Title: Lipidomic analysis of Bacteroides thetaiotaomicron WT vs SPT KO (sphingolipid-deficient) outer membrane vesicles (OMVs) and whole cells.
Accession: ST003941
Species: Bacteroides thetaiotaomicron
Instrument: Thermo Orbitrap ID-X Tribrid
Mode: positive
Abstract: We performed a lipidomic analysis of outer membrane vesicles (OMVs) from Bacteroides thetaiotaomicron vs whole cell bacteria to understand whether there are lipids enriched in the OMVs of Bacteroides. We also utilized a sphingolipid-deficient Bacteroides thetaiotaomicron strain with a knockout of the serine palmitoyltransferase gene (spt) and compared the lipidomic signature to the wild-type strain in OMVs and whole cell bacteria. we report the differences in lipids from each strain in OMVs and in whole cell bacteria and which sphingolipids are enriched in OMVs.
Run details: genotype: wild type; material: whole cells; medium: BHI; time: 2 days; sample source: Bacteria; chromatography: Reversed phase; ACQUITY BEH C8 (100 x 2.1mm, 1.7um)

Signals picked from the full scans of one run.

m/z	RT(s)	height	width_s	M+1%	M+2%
422.267	264	8.9e4	3	-	-
525.267	264	8.1e4	2	24	-
459.251	264	7.0e4	2	48	-
939.476	264	6.6e4	2	-	-
560.379	265	2.8e5	3	25	-
604.406	265	2.2e5	3	35	-
608.182	265	2.0e5	3	23	-
614.199	265	1.5e5	3	23	-
628.215	265	1.1e5	3	19	-
676.169	265	8.4e4	3	27	-
281.295	265	7.6e4	2	-	-
330.264	265	3.1e5	3	20	-
648.432	265	1.7e5	3	37	-
312.253	265	1.3e5	3	-	-
267.195	265	1.0e5	2	20	-
692.458	265	9.6e4	3	37	-
285.242	265	1.6e5	3	23	-
297.082	265	1.1e5	2	-	-
352.246	265	7.6e4	2	-	-
305.295	265	6.9e4	2	-	-
307.224	265	6.5e4	3	-	-
366.262	266	7.5e4	2	-	-
314.305	266	8.8e4	3	-	-
272.258	267	2.9e5	4	14	-
294.240	267	2.8e5	2	14	-
336.287	267	2.4e5	2	19	-
353.266	267	1.9e5	3	-	-
243.178	267	1.1e5	2	-	-
402.358	268	2.0e5	3	27	-
305.269	268	1.5e5	2	14	-
410.348	268	1.1e5	3	26	-
454.374	268	1.1e5	3	29	-
366.322	268	9.2e4	3	-	-
542.426	268	9.1e4	2	-	-
371.163	268	4.7e5	3	15	-
433.133	268	3.8e5	2	23	-
429.198	268	3.0e5	3	25	-
349.181	268	3.0e5	2	23	-
447.149	268	2.3e5	3	20	-
501.121	268	2.0e5	3	24	-
344.226	268	1.8e5	2	19	-
515.136	268	1.8e5	3	24	-
713.320	268	1.5e5	2	36	-
349.295	268	1.4e5	3	22	-
708.364	268	1.4e5	2	37	-
415.183	268	1.3e5	3	-	-
605.080	268	1.3e5	3	29	-
619.095	268	1.2e5	3	-	-
527.130	268	1.2e5	2	24	-
563.091	268	1.1e5	2	20	-
498.400	268	1.1e5	3	26	-
424.183	268	1.1e5	2	-	-
583.124	268	1.0e5	3	-	-
613.078	268	9.6e4	3	-	-
439.150	268	9.2e4	3	-	-
697.355	268	9.2e4	2	-	-
719.336	268	9.0e4	2	-	-
462.237	268	8.9e4	7	-	-
443.305	268	7.9e4	2	-	-
569.108	268	7.8e4	3	-	-
681.066	268	7.4e4	3	-	-
456.209	268	6.9e4	3	-	-
591.123	268	6.6e4	3	47	-
781.307	268	6.5e4	2	-	-
266.248	269	3.0e5	2	21	-
397.172	269	2.4e5	3	15	-
577.107	269	1.7e5	3	24	-
400.379	269	1.4e5	3	28	-
457.193	269	1.4e5	3	24	-
465.160	269	1.3e5	3	20	-
541.146	269	9.4e4	3	20	-
599.063	269	7.4e4	3	-	-
738.443	269	8.3e4	2	33	-
502.349	269	7.9e4	2	42	-
524.361	269	6.6e4	4	-	-
228.232	270	2.2e5	4	15	-
480.335	270	1.2e5	3	54	-
942.636	270	8.0e4	3	-	-
313.274	270	1.8e5	4	23	-
898.610	270	1.6e5	4	58	21
458.323	270	1.4e5	4	43	-
854.584	271	3.8e5	3	44	13
594.546	271	3.2e5	2	54	-
431.312	271	3.0e5	3	24	-
436.309	271	1.1e5	3	55	-
413.301	271	1.0e5	2	-	-
394.316	271	2.8e5	2	28	-
593.596	271	1.8e5	2	45	-
269.284	271	7.0e4	3	-	-
638.572	272	2.2e5	2	42	-
315.180	272	2.4e5	3	17	-
411.322	272	2.3e5	3	31	-
455.348	272	1.6e5	3	23	-
291.232	272	1.1e5	3	-	-
253.128	272	7.9e4	3	-	-
906.673	272	7.6e4	5	49	-
529.373	272	7.1e4	4	-	-
247.206	272	7.0e4	4	-	-
463.303	272	2.2e5	3	30	-
507.329	272	1.0e5	3	43	-
352.282	272	9.1e4	3	-	-
330.300	272	7.6e4	3	-	-
746.526	273	1.2e5	3	44	-
377.236	273	1.1e5	3	29	-
790.552	273	6.9e4	3	-	-
702.500	273	3.3e5	3	37	11
327.229	273	8.7e4	3	-	-
365.194	273	7.0e4	3	-	-
263.198	274	8.5e4	2	-	-
223.206	274	7.2e4	2	-	-
298.310	274	2.4e5	3	24	-
325.235	274	1.5e5	3	-	-
300.326	274	1.0e5	3	-	-
241.216	274	7.6e4	2	-	-
360.363	274	6.8e4	2	34	-
343.224	274	6.7e4	3	-	-
478.293	275	7.2e4	2	-	-
462.259	275	3.4e5	3	19	-
555.293	275	2.1e5	3	24	-
251.047	275	2.1e5	3	11	-
422.267	275	2.0e5	3	21	-
478.224	275	1.4e5	3	23	-
546.212	275	1.3e5	3	28	-
608.182	275	7.4e4	3	31	-
484.241	276	1.3e5	3	25	-
524.230	276	1.3e5	3	20	-
573.304	276	8.3e4	3	25	-
314.305	276	2.4e5	3	21	-
311.294	276	1.8e5	3	27	-
399.272	276	1.4e5	2	24	-
358.332	276	1.9e5	2	21	-
295.227	276	1.5e5	2	19	-
398.363	277	2.2e5	3	22	-
502.293	277	9.7e4	2	31	-
498.283	278	8.3e4	3	30	-
410.267	278	7.1e4	2	-	-
344.280	278	2.9e5	3	24	-
366.262	278	8.6e4	2	-	-
319.224	278	9.8e4	2	-	-
434.294	279	4.5e5	2	19	-
732.547	280	1.9e5	3	39	9
776.574	280	1.2e5	2	39	-
328.321	280	1.1e5	6	20	-
820.600	280	7.2e4	2	44	-
350.303	280	7.0e4	4	-	-
285.242	280	6.9e4	3	-	-
372.347	280	9.3e4	3	26	-
644.495	280	4.7e5	3	36	8
688.521	280	3.2e5	3	38	10
384.260	280	1.3e5	10	-	-
389.215	281	3.1e5	9	13	9
509.331	281	1.2e5	2	23	-
352.285	281	9.6e4	3	23	-
380.337	282	4.5e5	6	21	-
239.149	282	8.3e4	3	-	-
253.214	282	1.1e5	2	-	-
340.285	283	9.0e4	7	21	-
345.240	283	8.5e4	8	26	-
604.442	284	8.0e4	4	36	-
648.468	284	7.3e4	7	41	-
428.337	284	4.3e5	4	28	-
384.311	284	4.1e5	4	22	-
411.311	284	1.9e5	6	25	-
275.258	284	1.3e5	2	19	-
560.416	284	1.0e5	4	28	-
461.165	284	8.9e4	3	-	-
515.136	284	8.8e4	3	27	-
319.284	284	4.1e5	3	18	-
407.337	284	3.7e5	3	26	-
472.363	284	3.2e5	6	25	5
385.179	284	1.9e5	3	20	-
516.390	284	1.5e5	4	27	-
447.149	284	1.4e5	3	20	-
363.196	284	1.3e5	3	23	-
336.311	284	1.1e5	3	16	-
443.214	284	9.6e4	3	25	-
411.188	284	8.3e4	3	28	-
529.152	284	7.6e4	3	-	-
591.122	284	7.3e4	3	-	-
451.363	284	6.9e4	3	-	-
358.241	284	6.6e4	2	-	-
544.384	284	6.6e4	2	-	-
329.245	285	1.6e5	3	21	-
289.253	285	6.9e4	2	-	-
500.358	285	1.2e5	3	29	-
571.432	285	8.1e4	3	40	-
327.253	286	7.4e4	3	-	-
456.332	286	2.5e5	3	25	-
305.247	286	1.1e5	3	28	-
325.271	286	1.2e5	3	27	-
404.301	286	8.0e4	3	-	-
327.229	286	7.0e4	4	-	-
299.258	287	9.5e4	3	20	-
412.306	287	2.8e5	3	25	-
399.358	287	2.3e5	2	25	-
421.340	287	1.3e5	2	26	-
308.256	287	8.7e4	3	-	-
548.380	288	6.8e4	3	-	-
369.261	288	1.2e5	3	-	-
413.288	288	7.8e4	3	31	-
253.128	289	3.0e5	3	11	-
435.332	289	2.1e5	3	28	-
367.246	289	1.9e5	3	26	-
391.306	289	1.3e5	2	32	-
457.314	289	9.6e4	3	23	-
209.102	289	7.7e4	3	-	-
433.314	289	1.0e5	3	44	-
287.237	289	8.7e4	3	28	-
760.542	290	2.0e5	3	44	9
804.568	290	8.5e4	3	35	-
312.362	290	7.3e4	3	-	-
374.303	290	7.5e4	3	-	-
443.313	291	1.2e5	3	31	-
277.214	291	9.7e4	2	-	-
281.245	291	7.4e4	5	-	-
476.275	292	2.9e5	3	24	-
407.171	292	2.0e5	10	14	14
560.227	292	1.3e5	2	26	-
498.257	292	1.1e5	2	25	-
492.240	292	1.0e5	3	27	-
538.245	292	9.4e4	2	29	-
436.282	293	1.2e5	2	27	-
340.254	293	9.9e4	3	-	-
313.274	293	7.8e4	3	-	-
367.179	293	6.7e4	10	-	-
451.225	294	2.1e5	2	24	-
285.221	294	1.6e5	2	18	-
352.319	294	3.8e5	2	19	-
494.369	294	1.7e5	2	26	-
280.263	294	4.0e5	3	19	-
302.245	294	3.4e5	3	19	-
382.293	294	2.4e5	2	19	-
263.237	294	7.0e4	6	-	-
506.405	295	2.1e5	3	27	-
520.395	295	1.1e5	6	62	-
424.282	295	7.3e4	3	-	-
314.342	295	2.9e5	3	23	-
661.411	295	6.7e4	2	65	-
834.615	296	1.0e5	3	45	-
639.398	296	8.0e4	3	69	-
617.385	296	9.7e4	3	87	-
480.309	296	8.0e4	2	20	-
746.563	297	3.0e5	3	39	9
790.589	297	1.7e5	3	41	15
595.372	297	1.2e5	3	55	-
299.258	297	9.8e4	3	-	-
403.306	297	8.3e4	3	-	-
702.537	297	4.8e5	3	37	10
573.359	297	1.2e5	3	76	-
551.346	298	1.3e5	3	71	-
392.314	298	8.5e4	4	-	-
1084.657	298	7.2e4	3	59	22
529.332	298	9.8e4	3	90	-
1040.631	298	9.2e4	2	59	-
400.379	298	7.7e4	2	25	-
996.605	299	1.2e5	3	70	29
439.389	299	1.2e5	3	36	-
287.237	299	7.6e4	4	22	-
507.319	299	7.2e4	3	81	-
376.319	299	6.8e4	3	-	-
421.352	299	3.7e5	3	24	-
239.149	299	1.9e5	3	11	-
952.578	299	1.3e5	3	79	25
908.552	300	1.5e5	3	62	18
267.163	300	1.2e5	2	18	-
335.151	300	1.2e5	3	22	-
299.189	300	1.1e5	3	-	-
479.124	300	1.1e5	3	19	-
403.138	300	9.6e4	3	23	-
465.109	300	9.4e4	3	-	-
327.184	300	7.4e4	3	-	-
583.083	300	6.7e4	3	-	-
403.231	300	2.1e5	10	17	-
864.526	300	1.6e5	3	56	19
397.121	300	1.2e5	2	-	-
411.137	300	1.0e5	3	-	-
417.154	300	9.6e4	3	-	-
349.166	300	8.6e4	2	-	-
430.389	300	1.3e5	2	25	-
309.240	300	8.3e4	3	25	-
820.500	301	1.4e5	3	52	18
532.338	301	8.1e4	3	29	-
454.329	301	6.6e4	2	-	-
776.474	301	1.0e5	3	61	17
300.290	302	4.6e5	2	16	-
322.272	302	4.6e5	2	21	-
732.447	302	7.6e4	3	54	-
374.363	302	7.2e4	3	-	-
371.101	302	1.1e5	3	17	14
333.300	302	1.0e5	4	21	-
355.070	303	8.3e4	3	27	23
311.256	303	1.7e5	2	21	-
278.245	305	2.8e5	3	17	-
670.412	305	1.0e5	3	32	-
383.277	306	1.7e5	2	20	-
427.303	306	6.9e4	2	-	-
449.347	306	1.8e5	3	36	-
378.322	306	1.0e5	3	26	-
405.321	306	6.8e4	3	-	-
730.532	307	3.1e5	3	37	12
253.128	307	2.1e5	3	10	-
549.416	307	1.6e5	6	55	-
774.558	307	1.1e5	2	48	-
471.329	307	8.7e4	3	-	-
228.933	308	2.6e5	137	5	-
310.936	308	1.9e5	162	-	-
332.892	308	1.7e5	45	-	-
414.895	308	1.7e5	44	-	-
454.867	308	1.6e5	120	-	-
270.279	308	1.0e5	2	-	-
456.864	308	9.4e4	17	-	-
364.908	308	8.7e4	41	-	-
442.868	308	6.9e4	12	-	-
421.187	309	1.1e5	12	-	-
450.873	309	9.7e4	107	-	-
600.325	309	1.7e5	3	28	-
594.308	309	1.4e5	3	29	-
295.261	309	2.3e5	3	17	-
474.884	309	7.3e4	13	-	-
508.385	311	1.0e5	3	29	-
313.205	313	2.1e5	3	21	-
363.182	313	2.0e5	3	17	-
493.140	313	1.9e5	4	23	-
431.169	313	1.5e5	4	24	-
479.124	313	1.3e5	4	26	-
341.200	313	1.3e5	3	19	-
299.189	313	1.1e5	3	17	-
485.141	313	9.5e4	4	21	-
507.156	313	8.7e4	4	22	-
499.157	313	8.6e4	3	-	-
613.373	313	7.8e4	2	29	-
340.216	313	7.4e4	3	-	-
607.356	313	7.3e4	2	40	-
689.359	313	6.9e4	2	42	-
349.166	314	3.0e5	3	20	-
281.179	314	2.5e5	3	17	-
417.154	314	1.9e5	3	18	-
411.137	314	1.7e5	3	19	-
425.153	314	1.7e5	3	21	-
521.112	314	9.5e4	4	31	-
523.404	314	8.4e4	2	22	-
529.111	314	8.0e4	3	28	-
344.316	314	7.3e4	4	24	-
817.454	314	6.8e4	3	57	-
760.579	314	1.1e5	3	44	-
535.128	314	9.3e4	4	23	-
597.099	314	8.5e4	4	-	-
675.262	315	2.2e5	3	34	-
716.552	315	1.8e5	3	44	11
313.274	315	2.1e5	2	21	-
376.319	315	1.1e5	3	-	-
989.565	315	1.0e5	2	64	28
331.284	315	1.0e5	2	22	-
354.337	315	6.8e4	3	26	-
672.526	315	2.5e5	3	40	10
628.500	316	4.3e5	3	35	6
417.336	316	8.5e4	4	35	-
457.329	316	3.3e5	3	30	-
309.276	316	9.7e4	4	18	-
391.342	317	3.7e5	3	24	-
435.368	317	1.6e5	3	23	-
239.149	317	7.6e4	3	-	-
265.253	317	6.9e4	3	-	-
338.342	318	7.7e4	2	-	-
349.166	318	1.9e5	3	-	-
281.179	318	1.7e5	3	-	-
417.154	318	1.5e5	3	-	-
431.169	318	1.4e5	3	-	-
363.182	318	1.2e5	3	-	-
479.124	318	1.2e5	3	-	-
485.141	319	8.6e4	2	-	-
578.437	319	1.8e5	7	64	-
786.513	320	1.0e5	4	44	-
369.298	321	1.0e5	3	24	-
353.303	323	2.6e5	4	24	-
684.427	323	7.2e4	3	49	-
296.921	324	2.0e5	178	-	-
381.261	325	1.1e5	4	22	-
798.513	326	1.3e5	4	46	15
474.884	326	9.0e4	19	-	-
363.253	326	7.6e4	5	35	-
385.235	327	2.1e5	4	27	-
814.508	328	7.3e4	3	41	-
313.250	329	7.7e4	3	-	-
243.178	329	6.9e4	2	-	-
607.960	330	1.2e5	8	-	-
607.458	331	2.1e5	7	28	-
665.486	331	1.3e5	3	38	-
420.912	332	7.7e4	23	-	-
211.169	333	8.8e4	3	-	-
442.868	333	7.0e4	18	-	-
250.178	333	3.7e5	3	16	-
362.303	333	2.7e5	3	24	-
266.173	333	2.4e5	3	12	-
424.283	333	2.3e5	3	27	-
406.293	333	2.2e5	3	24	-
793.628	333	1.9e5	2	44	-
444.380	333	1.6e5	3	29	-
243.195	333	1.4e5	3	19	-
242.211	333	2.3e5	3	16	-
